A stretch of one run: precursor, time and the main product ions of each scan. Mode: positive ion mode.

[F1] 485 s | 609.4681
pic 531.237 / 999
pic 515.251 / 759
pic 559.225 / 496
pic 560.228 / 496
pic 477.273 / 468
pic 476.213 / 451
pic 407.174 / 400
pic 550.249 / 394
pic 607.354 / 394
pic 191.050 / 382
pic 347.655 / 371
pic 521.253 / 365
pic 224.110 / 359
pic 410.348 / 354
pic 592.259 / 354
pic 347.069 / 348
pic 378.695 / 342
pic 362.181 / 325
pic 551.259 / 325
pic 560.282 / 325
pic 451.335 / 320
pic 101.053 / 314

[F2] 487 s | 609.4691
pic 559.231 / 999
pic 550.258 / 945
pic 531.238 / 822
pic 591.261 / 613
pic 592.261 / 557
pic 477.226 / 534
pic 476.221 / 446
pic 485.233 / 420
pic 486.208 / 403
pic 549.249 / 385
pic 551.260 / 381
pic 515.246 / 359
pic 532.239 / 351
pic 516.246 / 344
pic 503.243 / 342
pic 499.212 / 336
pic 552.256 / 330
pic 478.231 / 329
pic 522.253 / 310
pic 560.239 / 295
pic 521.257 / 284
pic 521.221 / 282

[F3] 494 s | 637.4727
pic 546.229 / 999
pic 550.218 / 975
pic 547.231 / 766
pic 505.257 / 634
pic 519.237 / 479
pic 551.238 / 425
pic 635.341 / 407
pic 635.453 / 383
pic 401.229 / 377
pic 518.231 / 371
pic 236.154 / 353
pic 255.112 / 353
pic 402.662 / 341
pic 125.136 / 329
pic 417.202 / 323
pic 222.127 / 317
pic 235.143 / 311
pic 353.142 / 305
pic 459.451 / 305
pic 384.113 / 299
pic 563.237 / 299
pic 201.112 / 293

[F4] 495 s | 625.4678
pic 623.251 / 999
pic 538.258 / 445
pic 565.249 / 370
pic 521.254 / 323
pic 493.257 / 291
pic 503.240 / 260
pic 466.235 / 256
pic 467.236 / 215
pic 523.229 / 174
pic 165.087 / 166
pic 564.232 / 164
pic 491.231 / 149
pic 502.220 / 146
pic 149.063 / 144
pic 537.299 / 144
pic 451.215 / 142
pic 509.212 / 142
pic 563.231 / 138
pic 566.248 / 138
pic 580.706 / 133
pic 608.260 / 133
pic 465.231 / 131

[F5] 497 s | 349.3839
pic 347.167 / 999
pic 188.037 / 951
pic 169.110 / 919
pic 193.080 / 903
pic 117.069 / 872
pic 203.148 / 872
pic 265.115 / 856
pic 63.981 / 840
pic 290.963 / 840
pic 193.780 / 808
pic 307.170 / 808
pic 340.127 / 808
pic 121.100 / 777
pic 250.934 / 777
pic 180.998 / 761
pic 205.155 / 761
pic 233.181 / 761
pic 244.034 / 745
pic 151.111 / 729
pic 181.100 / 729
pic 185.134 / 713
pic 208.134 / 713

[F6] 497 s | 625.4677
pic 623.246 / 999
pic 538.258 / 644
pic 503.243 / 536
pic 565.246 / 454
pic 566.250 / 446
pic 452.213 / 425
pic 537.243 / 367
pic 548.228 / 359
pic 504.244 / 301
pic 524.239 / 297
pic 522.255 / 285
pic 494.260 / 281
pic 563.220 / 260
pic 389.219 / 243
pic 465.222 / 243
pic 466.230 / 235
pic 521.247 / 235
pic 491.221 / 223
pic 547.235 / 219
pic 96.089 / 211
pic 492.271 / 211
pic 495.832 / 211

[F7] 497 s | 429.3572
pic 427.299 / 999
pic 349.269 / 944
pic 392.717 / 819
pic 183.033 / 777
pic 215.151 / 722
pic 226.947 / 694
pic 169.169 / 680
pic 327.652 / 680
pic 269.295 / 666
pic 385.217 / 652
pic 147.116 / 624
pic 159.113 / 624
pic 372.156 / 624
pic 399.226 / 624
pic 427.377 / 624
pic 239.240 / 611
pic 427.190 / 611
pic 398.761 / 597
pic 215.031 / 583
pic 100.074 / 569
pic 313.205 / 569
pic 365.240 / 569

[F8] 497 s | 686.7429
pic 476.323 / 999
pic 477.323 / 513
pic 236.150 / 417
pic 446.346 / 394
pic 218.135 / 298
pic 440.304 / 275
pic 428.336 / 268
pic 610.522 / 241
pic 313.187 / 214
pic 682.769 / 203
pic 91.059 / 199
pic 279.111 / 199
pic 458.314 / 199
pic 532.180 / 199
pic 684.451 / 199
pic 161.095 / 195
pic 313.275 / 195
pic 409.297 / 191
pic 582.375 / 187
pic 49.003 / 184
pic 169.097 / 184
pic 339.141 / 184

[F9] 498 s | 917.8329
pic 913.481 / 999
pic 531.237 / 890
pic 591.264 / 807
pic 592.262 / 753
pic 632.393 / 725
pic 182.081 / 712
pic 786.062 / 712
pic 139.027 / 698
pic 326.205 / 698
pic 315.117 / 684
pic 624.297 / 684
pic 678.025 / 684
pic 288.926 / 671
pic 164.987 / 657
pic 593.250 / 657
pic 287.066 / 643
pic 436.956 / 643
pic 233.081 / 630
pic 237.145 / 630
pic 199.113 / 616
pic 216.138 / 602
pic 263.058 / 602

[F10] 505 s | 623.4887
pic 531.233 / 999
pic 550.253 / 705
pic 559.232 / 599
pic 551.264 / 593
pic 549.246 / 545
pic 486.199 / 539
pic 477.223 / 454
pic 515.244 / 352
pic 503.242 / 329
pic 505.253 / 315
pic 577.242 / 315
pic 578.244 / 305
pic 533.249 / 302
pic 537.223 / 302
pic 522.254 / 257
pic 504.243 / 251
pic 532.235 / 240
pic 535.232 / 240
pic 521.252 / 230
pic 494.260 / 227
pic 476.202 / 220
pic 536.237 / 220

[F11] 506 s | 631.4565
pic 537.222 / 999
pic 628.402 / 597
pic 538.232 / 449
pic 628.901 / 430
pic 540.201 / 338
pic 555.232 / 338
pic 613.242 / 310
pic 581.216 / 301
pic 531.233 / 278
pic 614.249 / 273
pic 313.280 / 268
pic 369.652 / 264
pic 503.039 / 259
pic 287.244 / 254
pic 471.219 / 250
pic 359.666 / 245
pic 109.066 / 236
pic 391.037 / 231
pic 522.196 / 231
pic 107.049 / 227
pic 569.252 / 227
pic 105.067 / 222

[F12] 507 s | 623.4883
pic 531.237 / 999
pic 551.260 / 794
pic 559.231 / 684
pic 485.236 / 595
pic 550.255 / 558
pic 549.246 / 527
pic 477.230 / 503
pic 533.247 / 500
pic 499.217 / 475
pic 515.235 / 458
pic 503.243 / 455
pic 475.215 / 376
pic 552.270 / 369
pic 560.237 / 356
pic 522.220 / 345
pic 521.257 / 339
pic 532.241 / 332
pic 517.236 / 321
pic 493.255 / 308
pic 486.212 / 301
pic 605.279 / 298
pic 606.279 / 291

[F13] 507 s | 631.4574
pic 537.224 / 999
pic 581.207 / 641
pic 469.222 / 479
pic 629.405 / 427
pic 511.244 / 393
pic 538.222 / 381
pic 609.270 / 329
pic 179.150 / 306
pic 538.279 / 306
pic 153.133 / 300
pic 581.309 / 300
pic 540.235 / 295
pic 264.166 / 289
pic 365.269 / 289
pic 169.017 / 277
pic 268.120 / 277
pic 288.924 / 271
pic 563.414 / 271
pic 313.269 / 266
pic 628.394 / 266
pic 263.158 / 260
pic 315.162 / 260

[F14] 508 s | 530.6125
pic 236.149 / 999
pic 144.103 / 228
pic 527.316 / 138
pic 57.902 / 130
pic 237.155 / 130
pic 185.085 / 119
pic 337.238 / 119
pic 262.120 / 115
pic 171.056 / 111
pic 221.052 / 111
pic 291.207 / 111
pic 119.086 / 109
pic 451.226 / 107
pic 217.052 / 99
pic 263.123 / 99
pic 474.202 / 97
pic 491.213 / 95
pic 514.455 / 95
pic 227.069 / 93
pic 235.208 / 90
pic 457.286 / 88
pic 114.060 / 86

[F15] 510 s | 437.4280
pic 201.080 / 999
pic 265.118 / 967
pic 313.272 / 919
pic 337.164 / 902
pic 204.188 / 870
pic 424.804 / 854
pic 171.062 / 838
pic 371.158 / 838
pic 397.709 / 838
pic 169.006 / 806
pic 184.895 / 789
pic 109.103 / 741
pic 370.249 / 741
pic 373.201 / 741
pic 219.106 / 725
pic 367.685 / 725
pic 409.232 / 725
pic 307.194 / 709
pic 328.265 / 709
pic 435.313 / 693
pic 237.108 / 677
pic 390.818 / 677

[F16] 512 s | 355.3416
pic 353.262 / 999
pic 331.303 / 887
pic 325.215 / 741
pic 192.108 / 640
pic 331.880 / 617
pic 312.143 / 606
pic 249.109 / 584
pic 322.311 / 550
pic 264.099 / 539
pic 313.174 / 539
pic 124.931 / 517
pic 227.951 / 494
pic 187.148 / 483
pic 308.190 / 483
pic 324.146 / 483
pic 336.329 / 460
pic 353.168 / 460
pic 216.109 / 427
pic 259.027 / 427
pic 335.198 / 427
pic 340.190 / 427
pic 275.053 / 415

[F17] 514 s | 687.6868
pic 355.227 / 999
pic 347.254 / 434
pic 356.229 / 375
pic 357.231 / 118
pic 348.254 / 107
pic 365.265 / 79
pic 345.239 / 55
pic 520.281 / 53
pic 648.529 / 53
pic 245.167 / 52
pic 446.346 / 52
pic 143.097 / 51
pic 425.793 / 46
pic 500.358 / 46
pic 95.048 / 45
pic 348.149 / 45
pic 360.668 / 44
pic 74.103 / 43
pic 185.110 / 43
pic 274.167 / 43
pic 303.086 / 43
pic 684.492 / 41

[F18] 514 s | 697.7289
pic 365.266 / 999
pic 355.228 / 668
pic 235.130 / 474
pic 356.231 / 332
pic 366.267 / 256
pic 357.231 / 91
pic 695.434 / 85
pic 333.082 / 56
pic 357.110 / 56
pic 339.299 / 54
pic 271.160 / 53
pic 347.252 / 53
pic 694.588 / 52
pic 313.178 / 51
pic 354.235 / 51
pic 359.181 / 49
pic 625.278 / 49
pic 309.242 / 48
pic 562.363 / 48
pic 373.263 / 47
pic 236.133 / 46
pic 79.036 / 45

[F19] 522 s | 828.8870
pic 514.371 / 999
pic 236.149 / 973
pic 568.382 / 816
pic 372.268 / 710
pic 760.607 / 700
pic 776.603 / 665
pic 556.383 / 656
pic 761.620 / 656
pic 624.443 / 611
pic 274.159 / 598
pic 498.379 / 589
pic 460.290 / 535
pic 810.608 / 522
pic 218.139 / 451
pic 552.399 / 451
pic 346.218 / 419
pic 543.400 / 410
pic 777.607 / 402
pic 825.484 / 384
pic 184.069 / 379
pic 811.622 / 348
pic 499.393 / 335

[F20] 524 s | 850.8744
pic 662.425 / 999
pic 449.286 / 795
pic 451.266 / 768
pic 307.184 / 748
pic 535.326 / 741
pic 661.413 / 720
pic 506.276 / 666
pic 282.130 / 625
pic 224.125 / 591
pic 689.433 / 578
pic 765.539 / 557
pic 689.499 / 550
pic 538.334 / 530
pic 848.576 / 523
pic 847.543 / 503
pic 452.266 / 496
pic 763.551 / 496
pic 337.165 / 489
pic 323.190 / 462
pic 409.241 / 462
pic 505.308 / 462
pic 622.300 / 449

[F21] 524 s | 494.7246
pic 452.296 / 999
pic 443.234 / 987
pic 451.289 / 885
pic 329.188 / 658
pic 296.108 / 632
pic 424.242 / 607
pic 106.073 / 594
pic 392.224 / 569
pic 418.222 / 569
pic 437.259 / 569
pic 378.111 / 556
pic 152.030 / 544
pic 259.046 / 531
pic 449.735 / 531
pic 214.128 / 519
pic 401.169 / 506
pic 409.285 / 506
pic 307.188 / 493
pic 178.023 / 480
pic 243.131 / 480
pic 452.330 / 480
pic 474.293 / 480

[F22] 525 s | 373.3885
pic 371.251 / 999
pic 371.156 / 931
pic 149.058 / 755
pic 172.125 / 729
pic 258.742 / 621
pic 269.988 / 621
pic 303.245 / 607
pic 371.227 / 607
pic 114.045 / 567
pic 152.047 / 540
pic 246.128 / 540
pic 171.116 / 526
pic 305.182 / 486
pic 175.143 / 472

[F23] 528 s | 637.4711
pic 550.258 / 999
pic 491.247 / 767
pic 551.256 / 687
pic 635.411 / 452
pic 501.228 / 325
pic 492.240 / 312
pic 273.146 / 261
pic 563.229 / 243
pic 536.235 / 196
pic 564.236 / 188
pic 561.273 / 181
pic 535.232 / 176
pic 502.240 / 168
pic 165.057 / 160
pic 565.284 / 160
pic 634.407 / 160
pic 634.453 / 160
pic 325.369 / 155
pic 302.065 / 152
pic 447.687 / 145
pic 537.247 / 142
pic 380.188 / 132

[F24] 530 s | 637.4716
pic 550.257 / 999
pic 551.255 / 632
pic 491.243 / 453
pic 535.228 / 311
pic 563.222 / 307
pic 635.424 / 186
pic 506.262 / 160
pic 210.117 / 156
pic 501.225 / 151
pic 492.247 / 146
pic 504.337 / 139
pic 597.407 / 135
pic 577.256 / 132
pic 245.116 / 128
pic 253.054 / 123
pic 283.152 / 123
pic 365.077 / 116
pic 446.244 / 114
pic 189.166 / 112
pic 483.255 / 112
pic 570.371 / 107
pic 621.453 / 107

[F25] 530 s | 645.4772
pic 537.227 / 999
pic 601.272 / 484
pic 538.229 / 406
pic 581.210 / 381
pic 572.231 / 254
pic 643.412 / 244
pic 555.244 / 208
pic 163.076 / 194
pic 526.240 / 191
pic 473.224 / 184
pic 152.045 / 180
pic 346.155 / 180
pic 403.214 / 173
pic 433.275 / 169
pic 511.253 / 169
pic 534.253 / 169
pic 643.365 / 169
pic 526.632 / 166
pic 173.095 / 162
pic 507.278 / 162
pic 563.208 / 162
pic 156.038 / 159

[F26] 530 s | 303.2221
pic 301.211 / 999
pic 233.051 / 88
pic 301.127 / 88
pic 254.176 / 86
pic 177.944 / 84
pic 262.898 / 84
pic 276.730 / 81
pic 283.196 / 79
pic 117.096 / 72
pic 289.130 / 67
pic 151.075 / 65
pic 268.897 / 62

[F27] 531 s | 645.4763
pic 537.226 / 999
pic 581.212 / 741
pic 538.225 / 577
pic 625.432 / 405
pic 555.238 / 345
pic 582.219 / 317
pic 607.416 / 294
pic 310.168 / 241
pic 578.311 / 224
pic 533.258 / 218
pic 469.227 / 207
pic 496.205 / 195
pic 627.255 / 195
pic 511.242 / 181
pic 313.174 / 175
pic 584.417 / 164
pic 115.054 / 159
pic 392.338 / 156
pic 602.282 / 153
pic 643.383 / 153
pic 418.243 / 150
pic 501.262 / 150

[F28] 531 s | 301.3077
pic 258.249 / 999
pic 257.246 / 355
pic 240.239 / 342
pic 103.078 / 84
pic 105.067 / 80
pic 299.118 / 80
pic 166.162 / 77
pic 150.129 / 74
pic 126.137 / 69
pic 167.139 / 67
pic 259.259 / 67
pic 260.255 / 67
pic 95.082 / 64
pic 170.193 / 64
pic 129.066 / 61
pic 173.153 / 61
pic 299.229 / 61
pic 195.176 / 60
pic 212.988 / 60
pic 276.266 / 60
pic 239.237 / 58
pic 123.114 / 57

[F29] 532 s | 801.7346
pic 673.356 / 999
pic 713.385 / 412
pic 674.357 / 296
pic 519.292 / 284
pic 714.385 / 248
pic 301.089 / 197
pic 675.362 / 165
pic 423.160 / 155
pic 491.257 / 155
pic 427.148 / 124
pic 467.192 / 124
pic 591.308 / 107
pic 672.381 / 103
pic 551.282 / 101
pic 632.348 / 101
pic 492.263 / 99
pic 455.188 / 93
pic 631.342 / 93
pic 701.392 / 88
pic 373.106 / 86
pic 315.106 / 81
pic 519.359 / 80

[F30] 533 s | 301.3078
pic 258.250 / 999
pic 257.245 / 438
pic 240.243 / 409
pic 259.256 / 318
pic 276.260 / 164
pic 222.221 / 149
pic 239.236 / 118
pic 110.104 / 106
pic 64.046 / 104
pic 137.127 / 98
pic 139.071 / 98
pic 97.098 / 96
pic 149.131 / 85
pic 201.191 / 83
pic 153.126 / 81
pic 220.201 / 81
pic 197.133 / 79
pic 236.089 / 79
pic 253.247 / 79
pic 299.280 / 79
pic 202.004 / 77
pic 157.101 / 75

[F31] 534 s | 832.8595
pic 643.406 / 999
pic 830.566 / 929
pic 830.625 / 782
pic 503.289 / 747
pic 462.291 / 686
pic 573.418 / 677
pic 828.616 / 677
pic 637.351 / 669
pic 691.403 / 651
pic 573.375 / 634
pic 811.628 / 617
pic 810.597 / 599
pic 523.324 / 582
pic 184.068 / 565
pic 388.371 / 565
pic 745.517 / 565
pic 310.161 / 556
pic 559.354 / 547
pic 746.527 / 547
pic 644.422 / 538
pic 284.093 / 530
pic 431.317 / 530

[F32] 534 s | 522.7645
pic 116.079 / 999
pic 519.300 / 983
pic 394.236 / 843
pic 223.131 / 781
pic 144.990 / 749
pic 484.777 / 733
pic 271.317 / 718
pic 505.355 / 718
pic 195.123 / 687
pic 243.121 / 687
pic 362.673 / 671
pic 505.100 / 656
pic 173.100 / 640
pic 477.214 / 640
pic 435.231 / 624
pic 443.372 / 624
pic 265.083 / 609
pic 270.313 / 609
pic 141.883 / 593
pic 182.014 / 578
pic 204.037 / 578
pic 301.201 / 578

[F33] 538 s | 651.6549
pic 583.393 / 999
pic 649.443 / 635
pic 537.345 / 628
pic 336.294 / 528
pic 648.018 / 457
pic 352.313 / 435
pic 491.292 / 435
pic 130.052 / 414
pic 347.229 / 407
pic 163.109 / 393
pic 281.090 / 378
pic 362.220 / 378
pic 564.238 / 357
pic 175.146 / 343
pic 323.198 / 343
pic 377.191 / 343
pic 209.164 / 335
pic 239.102 / 335
pic 282.138 / 328
pic 363.186 / 328
pic 238.883 / 321
pic 281.140 / 321

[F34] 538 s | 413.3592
pic 252.912 / 999
pic 356.227 / 908
pic 155.110 / 890
pic 218.209 / 890
pic 331.055 / 872
pic 199.111 / 836
pic 232.972 / 817
pic 376.318 / 799
pic 133.062 / 781
pic 335.286 / 745
pic 153.048 / 708
pic 297.806 / 690
pic 371.161 / 690
pic 258.083 / 672
pic 355.231 / 672
pic 371.217 / 672
pic 411.282 / 672
pic 185.026 / 654
pic 225.187 / 654
pic 396.235 / 654
pic 352.297 / 618
pic 349.239 / 599

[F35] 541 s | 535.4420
pic 507.273 / 999
pic 447.215 / 983
pic 533.250 / 433
pic 435.255 / 421
pic 461.233 / 388
pic 436.255 / 383
pic 508.278 / 251
pic 506.232 / 213
pic 433.208 / 177
pic 448.254 / 170
pic 520.258 / 163
pic 434.248 / 159
pic 527.313 / 159
pic 142.940 / 156
pic 226.958 / 147
pic 208.128 / 137
pic 463.291 / 137
pic 303.059 / 133
pic 448.219 / 133
pic 383.236 / 123
pic 383.287 / 123
pic 477.229 / 123

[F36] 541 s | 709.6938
pic 667.431 / 999
pic 707.441 / 790
pic 144.105 / 715
pic 315.064 / 703
pic 699.385 / 703
pic 494.368 / 617
pic 419.102 / 592
pic 534.327 / 580
pic 638.243 / 567
pic 377.164 / 555
pic 582.353 / 555
pic 558.007 / 543
pic 639.465 / 543
pic 677.446 / 543
pic 409.302 / 531
pic 141.140 / 518
pic 296.105 / 518
pic 309.120 / 518
pic 448.180 / 518
pic 702.477 / 518
pic 225.214 / 506
pic 304.116 / 506

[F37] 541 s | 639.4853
pic 565.245 / 999
pic 566.248 / 385
pic 637.452 / 300
pic 480.249 / 235
pic 465.224 / 199
pic 636.454 / 199
pic 521.258 / 187
pic 466.231 / 176
pic 491.209 / 168
pic 637.269 / 138
pic 594.444 / 136
pic 519.231 / 130
pic 479.369 / 122
pic 267.193 / 113
pic 607.247 / 113
pic 233.082 / 109
pic 550.791 / 109
pic 470.125 / 105
pic 226.081 / 101
pic 351.074 / 101
pic 443.311 / 98
pic 283.293 / 96

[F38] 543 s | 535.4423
pic 447.219 / 999
pic 435.260 / 893
pic 506.231 / 641
pic 507.279 / 637
pic 508.279 / 415
pic 433.207 / 407
pic 226.952 / 354
pic 493.568 / 260
pic 461.228 / 230
pic 448.216 / 223
pic 463.281 / 215
pic 533.390 / 211
pic 194.127 / 207
pic 471.784 / 207
pic 96.087 / 192
pic 212.118 / 192
pic 518.971 / 192
pic 237.091 / 188
pic 460.468 / 188
pic 489.272 / 188
pic 508.112 / 188
pic 447.300 / 185

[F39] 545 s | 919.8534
pic 591.259 / 999
pic 872.556 / 737
pic 592.266 / 635
pic 476.255 / 618
pic 677.295 / 584
pic 226.951 / 550
pic 401.218 / 508
pic 852.678 / 500
pic 679.328 / 474
pic 887.570 / 440
pic 540.000 / 432
pic 319.157 / 423
pic 531.234 / 423
pic 277.041 / 415
pic 678.293 / 415
pic 478.259 / 406
pic 295.161 / 398
pic 381.120 / 398
pic 397.222 / 398
pic 151.077 / 381
pic 230.162 / 381
pic 573.288 / 381

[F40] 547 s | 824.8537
pic 806.574 / 999
pic 236.149 / 684
pic 624.442 / 672
pic 474.382 / 609
pic 260.150 / 437
pic 807.576 / 428
pic 790.575 / 425
pic 678.510 / 377
pic 346.183 / 315
pic 290.160 / 297
pic 535.339 / 297
pic 788.563 / 288
pic 791.592 / 288
pic 332.170 / 282
pic 386.214 / 282
pic 706.480 / 262
pic 808.577 / 262
pic 362.924 / 232
pic 821.487 / 232
pic 649.484 / 226
pic 274.168 / 217
pic 756.572 / 217

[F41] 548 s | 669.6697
pic 369.260 / 999
pic 667.416 / 985
pic 666.451 / 931
pic 343.199 / 688
pic 539.905 / 688
pic 512.724 / 675
pic 447.337 / 621
pic 191.177 / 607
pic 649.424 / 607
pic 237.035 / 594
pic 323.233 / 594
pic 209.111 / 580
pic 377.075 / 580
pic 399.128 / 580
pic 150.103 / 553
pic 327.933 / 540
pic 666.407 / 540
pic 137.089 / 526
pic 231.093 / 526
pic 279.088 / 526
pic 435.219 / 526
pic 575.276 / 526

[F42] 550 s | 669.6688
pic 226.951 / 999
pic 667.410 / 959
pic 603.351 / 802
pic 666.449 / 775
pic 247.141 / 723
pic 666.408 / 723
pic 542.296 / 710
pic 132.098 / 696
pic 330.222 / 696
pic 194.119 / 683
pic 409.193 / 683
pic 195.138 / 657
pic 401.086 / 657
pic 495.187 / 657
pic 222.145 / 631
pic 311.289 / 631
pic 375.172 / 631
pic 420.677 / 617
pic 478.194 / 617
pic 540.389 / 617
pic 158.970 / 605
pic 239.034 / 605

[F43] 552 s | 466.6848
pic 163.048 / 999
pic 156.957 / 942
pic 285.120 / 942
pic 402.889 / 942
pic 412.783 / 942
pic 315.230 / 924
pic 325.221 / 924
pic 427.996 / 924
pic 464.459 / 924
pic 448.352 / 867
pic 124.949 / 830
pic 446.714 / 830
pic 463.345 / 830
pic 241.056 / 810
pic 427.799 / 810
pic 464.871 / 810
pic 329.153 / 792
pic 446.243 / 792
pic 195.129 / 773
pic 381.201 / 773
pic 401.249 / 773
pic 273.077 / 754

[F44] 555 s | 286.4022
pic 284.294 / 999
pic 161.130 / 323
pic 209.114 / 300
pic 217.853 / 300
pic 265.167 / 300
pic 122.052 / 265
pic 201.092 / 217
pic 227.135 / 217
pic 284.043 / 217
pic 224.023 / 212
pic 284.330 / 206

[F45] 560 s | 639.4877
pic 552.269 / 999
pic 421.239 / 663
pic 535.266 / 515
pic 579.262 / 505
pic 536.275 / 494
pic 551.263 / 473
pic 503.244 / 466
pic 465.232 / 455
pic 466.232 / 445
pic 621.270 / 411
pic 561.249 / 401
pic 593.287 / 343
pic 507.277 / 333
pic 451.211 / 312
pic 504.249 / 299
pic 452.214 / 263
pic 537.250 / 242
pic 562.256 / 237
pic 580.260 / 229
pic 492.204 / 218
pic 637.256 / 218
pic 523.234 / 213

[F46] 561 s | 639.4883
pic 552.273 / 999
pic 579.260 / 972
pic 451.210 / 679
pic 503.244 / 677
pic 535.274 / 641
pic 508.289 / 583
pic 465.224 / 503
pic 492.214 / 503
pic 553.273 / 488
pic 580.257 / 428
pic 421.235 / 377
pic 507.278 / 355
pic 466.232 / 297
pic 537.255 / 290
pic 452.214 / 281
pic 504.245 / 281
pic 621.269 / 278
pic 422.241 / 276
pic 551.262 / 266
pic 593.270 / 244
pic 475.254 / 242
pic 364.134 / 225

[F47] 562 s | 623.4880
pic 621.257 / 999
pic 486.202 / 924
pic 605.266 / 774
pic 545.251 / 666
pic 226.945 / 658
pic 477.227 / 599
pic 621.382 / 533
pic 536.267 / 524
pic 535.272 / 516
pic 211.115 / 491
pic 531.233 / 483
pic 535.311 / 483
pic 546.272 / 483
pic 468.723 / 466
pic 334.117 / 458
pic 475.204 / 450
pic 249.157 / 441
pic 449.338 / 424
pic 177.013 / 416
pic 365.202 / 416
pic 478.240 / 416
pic 515.362 / 416

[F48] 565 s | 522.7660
pic 270.313 / 999
pic 388.857 / 829
pic 480.264 / 810
pic 241.060 / 594
pic 279.234 / 594
pic 521.187 / 584
pic 354.212 / 528
pic 388.681 / 490
pic 472.288 / 490
pic 298.169 / 471
pic 455.819 / 471
pic 479.969 / 462
pic 455.131 / 452
pic 193.013 / 433
pic 372.205 / 433
pic 214.153 / 424
pic 311.176 / 424
pic 519.309 / 424
pic 253.215 / 415
pic 380.284 / 415
pic 477.387 / 415
pic 479.313 / 415

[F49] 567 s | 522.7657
pic 519.839 / 999
pic 413.729 / 926
pic 320.854 / 907
pic 329.166 / 907
pic 213.011 / 888
pic 432.450 / 870
pic 390.358 / 833
pic 520.286 / 833
pic 114.971 / 815
pic 425.238 / 815
pic 453.219 / 815
pic 261.138 / 796
pic 327.202 / 796
pic 270.308 / 740
pic 450.195 / 740
pic 519.962 / 740
pic 103.001 / 722
pic 479.282 / 722
pic 507.402 / 722
pic 336.931 / 685
pic 355.089 / 685
pic 497.313 / 685

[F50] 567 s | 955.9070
pic 494.570 / 999
pic 659.363 / 959
pic 645.259 / 826
pic 755.562 / 826
pic 477.274 / 812
pic 793.537 / 812
pic 313.293 / 706
pic 660.353 / 706
pic 398.789 / 679
pic 512.307 / 666
pic 447.198 / 639
pic 485.776 / 639
pic 609.421 / 639
pic 217.081 / 626
pic 807.366 / 626
pic 184.068 / 613
pic 181.044 / 600
pic 189.015 / 600
pic 298.905 / 600
pic 179.140 / 586
pic 363.132 / 586
pic 245.127 / 573

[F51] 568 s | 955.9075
pic 953.555 / 999
pic 659.376 / 742
pic 645.256 / 692
pic 255.150 / 534
pic 175.088 / 524
pic 150.161 / 495
pic 233.188 / 495
pic 239.238 / 495
pic 635.204 / 485
pic 660.349 / 485
pic 676.389 / 475
pic 494.566 / 465
pic 928.307 / 455
pic 226.950 / 445
pic 227.051 / 445
pic 277.100 / 445
pic 603.883 / 445
pic 791.507 / 445
pic 341.266 / 425
pic 405.138 / 425
pic 469.309 / 425
pic 503.233 / 425

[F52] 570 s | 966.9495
pic 883.503 / 999
pic 347.091 / 584
pic 731.382 / 575
pic 953.584 / 520
pic 659.365 / 485
pic 363.088 / 476
pic 463.141 / 459
pic 547.237 / 433
pic 884.505 / 336
pic 831.473 / 310
pic 661.308 / 293
pic 313.275 / 267
pic 585.325 / 264
pic 647.283 / 264
pic 535.162 / 259
pic 954.593 / 256
pic 871.510 / 223
pic 257.062 / 206
pic 759.418 / 206
pic 745.399 / 194
pic 141.052 / 192
pic 715.351 / 181

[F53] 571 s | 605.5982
pic 293.135 / 999
pic 313.272 / 937
pic 589.478 / 620
pic 349.165 / 551
pic 483.373 / 537
pic 351.247 / 482
pic 587.387 / 468
pic 342.278 / 413
pic 603.406 / 406
pic 439.318 / 351
pic 197.074 / 344
pic 282.319 / 344
pic 285.158 / 337
pic 350.181 / 337
pic 591.018 / 337
pic 547.354 / 330
pic 420.374 / 324
pic 153.092 / 310
pic 205.091 / 310
pic 277.216 / 310
pic 358.205 / 310
pic 572.897 / 296

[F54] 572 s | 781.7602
pic 495.293 / 999
pic 779.500 / 656
pic 638.392 / 587
pic 595.341 / 571
pic 483.219 / 534
pic 567.310 / 534
pic 158.965 / 523
pic 199.062 / 507
pic 385.184 / 470
pic 201.041 / 412
pic 429.173 / 407
pic 181.046 / 402
pic 226.954 / 402
pic 375.253 / 402
pic 495.573 / 386
pic 373.147 / 381
pic 301.092 / 370
pic 244.093 / 354
pic 357.152 / 349
pic 668.416 / 349
pic 609.366 / 344
pic 373.109 / 333

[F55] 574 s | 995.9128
pic 907.498 / 999
pic 500.329 / 906
pic 977.592 / 724
pic 826.452 / 717
pic 825.465 / 657
pic 908.502 / 456
pic 659.352 / 449
pic 865.496 / 443
pic 731.387 / 396
pic 309.150 / 376
pic 477.171 / 362
pic 317.995 / 355
pic 662.400 / 349
pic 395.173 / 342
pic 745.373 / 342
pic 855.159 / 342
pic 958.282 / 342
pic 909.513 / 335
pic 571.296 / 329
pic 649.328 / 329
pic 742.426 / 329
pic 924.163 / 329

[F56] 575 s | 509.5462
pic 507.316 / 999
pic 328.683 / 648
pic 507.469 / 648
pic 507.367 / 606
pic 503.835 / 574
pic 506.304 / 553
pic 405.706 / 531
pic 155.179 / 521
pic 256.264 / 521
pic 423.861 / 510
pic 305.696 / 500
pic 120.894 / 489
pic 143.862 / 489
pic 245.114 / 489
pic 337.190 / 489
pic 296.155 / 478
pic 439.814 / 478
pic 467.504 / 478
pic 497.260 / 478
pic 159.113 / 468
pic 434.306 / 468
pic 425.160 / 457

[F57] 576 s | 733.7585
pic 282.238 / 999
pic 198.038 / 828
pic 408.232 / 736
pic 170.044 / 674
pic 272.257 / 650
pic 215.068 / 619
pic 180.032 / 607
pic 715.499 / 558
pic 699.446 / 546
pic 245.077 / 503
pic 730.484 / 484
pic 717.532 / 478
pic 275.197 / 466
pic 310.236 / 466
pic 426.251 / 460
pic 264.231 / 453
pic 226.946 / 441
pic 661.468 / 411
pic 390.236 / 405
pic 499.297 / 380
pic 228.231 / 368
pic 290.922 / 356

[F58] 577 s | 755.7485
pic 640.475 / 999
pic 594.468 / 783
pic 622.464 / 320
pic 595.466 / 308
pic 596.475 / 273
pic 641.472 / 261
pic 753.544 / 231
pic 752.535 / 221
pic 623.468 / 197
pic 511.258 / 180
pic 559.324 / 170
pic 419.798 / 160
pic 666.502 / 155
pic 642.485 / 148
pic 737.488 / 145
pic 672.496 / 138
pic 157.101 / 135
pic 701.452 / 135
pic 744.335 / 135
pic 368.241 / 133
pic 248.054 / 123
pic 591.498 / 123

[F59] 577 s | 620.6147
pic 605.273 / 999
pic 617.371 / 912
pic 618.446 / 758
pic 387.292 / 703
pic 412.758 / 692
pic 414.295 / 615
pic 173.142 / 593
pic 421.307 / 571
pic 232.137 / 505
pic 462.873 / 505
pic 187.085 / 494
pic 617.063 / 494
pic 617.236 / 494
pic 231.177 / 483
pic 385.208 / 483
pic 495.189 / 483
pic 618.304 / 483
pic 418.877 / 472
pic 585.389 / 472
pic 619.022 / 472
pic 453.235 / 461
pic 618.344 / 461

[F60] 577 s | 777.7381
pic 679.410 / 999
pic 759.477 / 288
pic 663.447 / 251
pic 425.172 / 244
pic 775.478 / 229
pic 467.529 / 216
pic 662.457 / 204
pic 680.406 / 204
pic 185.101 / 189
pic 651.371 / 189
pic 495.294 / 186
pic 519.372 / 182
pic 553.379 / 176
pic 540.206 / 173
pic 762.501 / 173
pic 322.864 / 170
pic 774.579 / 170
pic 152.980 / 164
pic 158.962 / 164
pic 688.489 / 161
pic 164.071 / 158
pic 430.255 / 152

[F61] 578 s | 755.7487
pic 640.476 / 999
pic 594.469 / 518
pic 622.460 / 445
pic 641.482 / 365
pic 595.474 / 267
pic 737.493 / 241
pic 501.270 / 182
pic 311.256 / 168
pic 751.548 / 165
pic 665.507 / 163
pic 559.320 / 160
pic 642.488 / 143
pic 641.389 / 139
pic 397.173 / 136
pic 307.132 / 134
pic 250.159 / 129
pic 753.471 / 129
pic 93.074 / 124
pic 459.139 / 124
pic 515.326 / 124
pic 511.259 / 119
pic 255.061 / 117

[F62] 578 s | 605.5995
pic 603.420 / 999
pic 295.132 / 352
pic 293.136 / 336
pic 387.281 / 316
pic 132.991 / 311
pic 187.069 / 311
pic 109.037 / 280
pic 559.341 / 275
pic 377.271 / 260
pic 553.366 / 255
pic 265.160 / 245
pic 119.148 / 229
pic 243.137 / 229
pic 314.178 / 229
pic 467.358 / 229
pic 235.134 / 219
pic 435.206 / 219
pic 550.257 / 219
pic 201.114 / 214
pic 338.349 / 214
pic 539.412 / 214
pic 569.477 / 214

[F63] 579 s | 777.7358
pic 679.402 / 999
pic 680.406 / 262
pic 495.293 / 252
pic 651.371 / 207
pic 602.547 / 193
pic 95.085 / 185
pic 425.182 / 177
pic 662.465 / 163
pic 763.503 / 149
pic 775.478 / 149
pic 775.858 / 135
pic 311.258 / 125
pic 652.387 / 121
pic 390.223 / 119
pic 775.614 / 117
pic 687.472 / 113
pic 210.113 / 111
pic 570.508 / 111
pic 661.489 / 111
pic 275.023 / 109
pic 186.017 / 107
pic 313.268 / 107

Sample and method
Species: Cyanobacteria
Mass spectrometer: maXis
Preparation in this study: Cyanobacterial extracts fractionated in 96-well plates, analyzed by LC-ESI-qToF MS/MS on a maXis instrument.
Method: LC-ESI-qToF MS/MS, maXis
Project: Cyanobacteria
Accession: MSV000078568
